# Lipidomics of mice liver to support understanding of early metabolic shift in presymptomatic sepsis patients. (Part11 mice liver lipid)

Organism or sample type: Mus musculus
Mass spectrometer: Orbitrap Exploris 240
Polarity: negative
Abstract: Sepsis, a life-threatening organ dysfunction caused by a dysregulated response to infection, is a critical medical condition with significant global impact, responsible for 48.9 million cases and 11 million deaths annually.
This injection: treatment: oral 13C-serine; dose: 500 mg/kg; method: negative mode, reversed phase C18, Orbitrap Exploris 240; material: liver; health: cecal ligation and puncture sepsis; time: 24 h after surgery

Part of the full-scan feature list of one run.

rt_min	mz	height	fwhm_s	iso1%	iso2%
10.05	963.557	1.0e5	14	-	-
10.06	883.556	3.3e5	14	-	-
10.06	1018.512	1.8e5	16	-	-
10.06	1021.517	1.7e5	12	47	-
10.06	966.505	1.5e5	14	-	-
10.06	1089.505	1.3e5	10	-	-
10.06	743.139	1.0e5	10	58	51
10.06	904.527	9.1e4	14	70	-
10.06	862.596	7.8e4	10	-	-
10.06	902.518	6.9e4	7	-	-
10.06	1288.450	6.3e4	18	-	-
10.06	917.565	6.3e4	10	-	-
10.06	1085.509	5.8e4	6	-	-
10.06	1048.511	5.8e4	16	-	-
10.07	1035.563	2.3e5	13	45	24
10.07	980.521	1.2e5	13	36	-
10.07	241.947	1.1e5	7	-	-
10.07	522.195	1.0e5	10	-	-
10.07	318.937	8.3e4	11	-	-
10.07	347.020	8.0e4	30	-	-
10.07	1061.558	6.9e4	14	-	-
10.07	1174.467	6.4e4	16	-	-
10.07	365.884	5.8e4	8	-	-
10.08	944.570	3.2e5	13	72	-
10.08	889.552	2.6e5	14	74	42
10.08	555.384	2.6e5	8	-	-
10.08	983.547	1.5e5	16	-	-
10.08	1045.518	1.3e5	16	85	-
10.08	952.520	1.3e5	16	54	-
10.08	608.526	1.1e5	10	48	-
10.08	203.074	1.0e5	12	-	-
10.08	595.101	8.6e4	5	-	-
10.08	843.567	6.8e4	14	-	-
10.08	806.105	6.1e4	8	-	-
10.09	875.145	2.9e5	8	76	-
10.09	203.087	2.2e5	10	-	-
10.09	992.566	2.1e5	12	-	-
10.09	491.359	2.0e5	13	-	-
10.09	896.154	1.7e5	9	60	-
10.09	957.542	1.2e5	14	-	-
10.09	201.071	1.0e5	8	-	-
10.09	1050.525	1.0e5	15	60	-
10.09	1112.497	9.3e4	17	-	-
10.09	417.207	8.7e4	10	-	-
10.09	207.651	8.1e4	10	-	-
10.09	1220.463	7.0e4	15	-	-
10.09	1014.561	6.2e4	16	-	-
10.10	893.155	3.5e5	11	88	-
10.10	950.524	2.9e5	16	-	-
10.10	607.328	2.2e5	39	34	-
10.10	1030.540	2.1e5	15	34	27
10.10	964.570	1.9e5	12	-	-
10.10	1012.558	1.6e5	12	-	-
10.10	884.558	1.5e5	12	32	-
10.10	770.567	1.2e5	6	49	-
10.10	1019.513	1.2e5	17	79	-
10.10	804.106	1.1e5	8	-	-
10.10	831.513	1.0e5	7	-	-
10.10	535.288	9.1e4	25	-	-
10.10	879.143	6.4e4	10	-	-
10.10	445.239	6.3e4	7	-	-
10.11	978.524	1.5e5	14	74	-
10.11	967.510	8.6e4	13	61	-
10.11	507.294	7.3e4	16	-	-
10.12	215.869	2.2e5	3	-	-
10.12	239.903	1.8e5	3	-	-
10.12	916.564	1.2e5	14	-	-
10.12	1017.523	1.2e5	14	-	-
10.12	830.724	1.2e5	10	-	-
10.12	205.988	9.3e4	3	-	-
10.12	975.524	9.0e4	12	-	-
10.12	1157.490	6.6e4	10	-	-
10.12	281.950	6.2e4	11	-	-
10.13	877.145	2.0e5	8	55	-
10.13	1060.554	1.1e5	14	-	-
10.13	805.104	7.6e4	12	-	-
10.13	940.510	7.6e4	8	-	-
10.13	1108.487	7.2e4	16	-	-
10.13	1165.516	6.7e4	18	-	-
10.13	1102.542	5.6e4	17	-	-
10.15	895.153	2.7e5	10	-	-
10.15	977.534	1.4e5	14	-	-
10.15	803.104	1.3e5	10	-	-
10.15	1034.489	1.2e5	16	66	-
10.15	565.281	1.0e5	35	-	-
10.15	958.537	7.9e4	15	-	-
10.15	1148.466	7.4e4	18	-	-
10.15	1047.515	6.6e4	18	-	-
10.15	1024.524	5.9e4	20	85	-
10.16	1034.554	2.0e5	17	-	-
10.16	1044.509	1.7e5	15	-	-
10.16	1113.505	8.7e4	17	-	-
10.16	1092.512	8.0e4	17	43	-
10.16	925.598	7.9e4	13	-	-
10.16	1160.502	7.1e4	14	-	-
10.16	1122.526	7.0e4	15	-	-
10.16	1080.546	6.9e4	16	78	-
10.16	492.361	6.7e4	16	-	-
10.16	1294.469	5.8e4	10	62	-
10.17	1096.524	3.3e5	18	-	-
